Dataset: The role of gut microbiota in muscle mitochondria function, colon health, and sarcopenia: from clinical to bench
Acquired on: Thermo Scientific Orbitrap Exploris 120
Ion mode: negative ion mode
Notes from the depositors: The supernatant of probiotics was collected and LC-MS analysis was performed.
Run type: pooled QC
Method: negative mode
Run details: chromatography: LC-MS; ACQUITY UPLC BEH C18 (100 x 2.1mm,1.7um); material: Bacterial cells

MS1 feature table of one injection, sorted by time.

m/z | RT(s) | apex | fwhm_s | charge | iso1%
657.3 | 227 | 5.4e5 | 3 | - | -
530.2 | 227 | 4.3e5 | 3 | - | -
170.0 | 227 | 4.0e5 | 3 | - | -
661.2 | 227 | 3.8e5 | 3 | - | -
668.2 | 227 | 1.2e5 | 3 | - | -
652.3 | 227 | 1.1e5 | 3 | - | -
698.3 | 227 | 1.0e5 | 5 | - | -
519.2 | 227 | 1.8e6 | 4 | 1 | 17
215.1 | 227 | 1.8e6 | 3 | - | -
186.0 | 227 | 1.7e6 | 3 | 1 | 15
626.3 | 227 | 1.6e6 | 3 | 1 | 36
299.1 | 227 | 1.1e6 | 3 | - | -
305.0 | 227 | 9.5e5 | 3 | - | -
496.2 | 227 | 8.4e5 | 5 | - | -
514.3 | 227 | 7.0e5 | 3 | - | -
200.1 | 227 | 4.8e5 | 4 | - | -
527.1 | 227 | 3.6e5 | 7 | - | -
456.2 | 227 | 3.3e5 | 13 | - | -
592.2 | 227 | 2.7e5 | 7 | - | -
277.1 | 227 | 2.3e5 | 5 | - | -
305.5 | 227 | 2.3e5 | 3 | - | -
699.3 | 227 | 2.0e5 | 6 | - | -
398.1 | 227 | 1.6e5 | 3 | - | -
658.2 | 228 | 2.4e6 | 3 | 1 | 23
267.0 | 228 | 1.6e6 | 3 | - | -
235.0 | 228 | 9.0e5 | 3 | - | -
639.8 | 228 | 8.2e5 | 4 | 1 | 34
367.1 | 228 | 7.8e5 | 3 | - | -
640.3 | 228 | 7.2e5 | 4 | - | -
598.2 | 228 | 5.3e5 | 3 | - | -
142.1 | 228 | 5.0e5 | 5 | - | -
356.2 | 228 | 4.4e5 | 4 | - | -
171.0 | 228 | 3.9e5 | 10 | - | -
495.7 | 228 | 3.8e5 | 5 | - | -
1017.5 | 228 | 3.8e5 | 6 | 1 | 39
1017.0 | 228 | 3.7e5 | 3 | 1 | 54
85.0 | 228 | 3.4e5 | 5 | - | -
606.8 | 228 | 2.5e5 | 5 | - | -
607.3 | 228 | 2.4e5 | 5 | - | -
563.2 | 228 | 1.9e5 | 2 | - | -
269.1 | 228 | 1.5e5 | 5 | - | -
924.5 | 228 | 1.3e5 | 5 | - | -
358.1 | 229 | 1.4e6 | 3 | - | -
297.0 | 229 | 1.3e6 | 4 | - | -
516.2 | 229 | 1.2e6 | 3 | - | -
273.1 | 229 | 7.3e5 | 6 | - | -
423.1 | 229 | 6.3e5 | 5 | 1 | 15
540.2 | 229 | 4.7e5 | 3 | - | -
572.3 | 229 | 4.3e5 | 2 | - | -
508.7 | 229 | 2.4e5 | 3 | - | -
765.2 | 229 | 2.0e5 | 3 | - | -
499.1 | 229 | 1.3e5 | 3 | - | -
450.7 | 229 | 1.1e5 | 3 | - | -
529.2 | 229 | 1.1e5 | 7 | - | -
284.1 | 229 | 2.0e6 | 3 | - | -
716.3 | 229 | 1.6e6 | 3 | 1 | 41
143.0 | 229 | 1.2e6 | 5 | - | -
216.1 | 229 | 9.6e5 | 5 | - | -
384.1 | 229 | 7.1e5 | 5 | - | -
156.0 | 229 | 6.4e5 | 3 | - | -
296.1 | 229 | 4.1e5 | 3 | - | -
411.2 | 229 | 3.9e5 | 2 | - | -
363.1 | 229 | 2.7e5 | 5 | - | -
823.4 | 229 | 2.6e5 | 3 | - | -
75.9 | 229 | 2.3e5 | 3 | - | -
275.1 | 230 | 2.6e6 | 3 | - | -
433.2 | 230 | 2.1e6 | 3 | 1 | 18
629.3 | 230 | 1.5e6 | 3 | 1 | 35
505.2 | 230 | 1.2e6 | 3 | - | -
302.1 | 230 | 1.1e6 | 5 | - | -
97.0 | 230 | 1.0e6 | 6 | - | -
281.1 | 230 | 8.8e5 | 6 | - | -
287.6 | 230 | 8.4e5 | 3 | - | -
744.3 | 230 | 7.9e5 | 4 | - | -
628.3 | 230 | 7.5e5 | 10 | - | -
727.3 | 230 | 7.5e5 | 3 | 1 | 44
389.2 | 230 | 6.4e5 | 5 | 1 | 24
549.2 | 230 | 5.9e5 | 3 | - | -
173.1 | 230 | 5.9e5 | 4 | - | -
83.0 | 230 | 5.5e5 | 5 | - | -
526.8 | 230 | 5.2e5 | 3 | - | -
645.3 | 230 | 4.1e5 | 3 | - | -
323.1 | 230 | 4.1e5 | 10 | 1 | 35
479.2 | 230 | 3.8e5 | 3 | - | -
712.3 | 230 | 3.2e5 | 4 | - | -
802.3 | 230 | 3.2e5 | 3 | - | -
537.2 | 230 | 2.8e5 | 9 | - | -
700.3 | 230 | 2.2e5 | 6 | - | -
795.4 | 230 | 2.1e5 | 7 | - | -
649.3 | 230 | 2.1e5 | 3 | - | -
643.3 | 230 | 1.2e5 | 7 | - | -
314.1 | 231 | 2.3e6 | 3 | - | -
407.2 | 231 | 2.1e6 | 3 | 1 | 24
303.1 | 231 | 1.4e6 | 3 | - | -
376.1 | 231 | 1.3e6 | 3 | 1 | 19
569.2 | 231 | 1.2e6 | 3 | - | -
473.2 | 231 | 1.1e6 | 3 | - | -
280.1 | 231 | 9.4e5 | 5 | 1 | 16
286.1 | 231 | 8.2e5 | 3 | - | -
515.2 | 231 | 8.1e5 | 3 | - | -
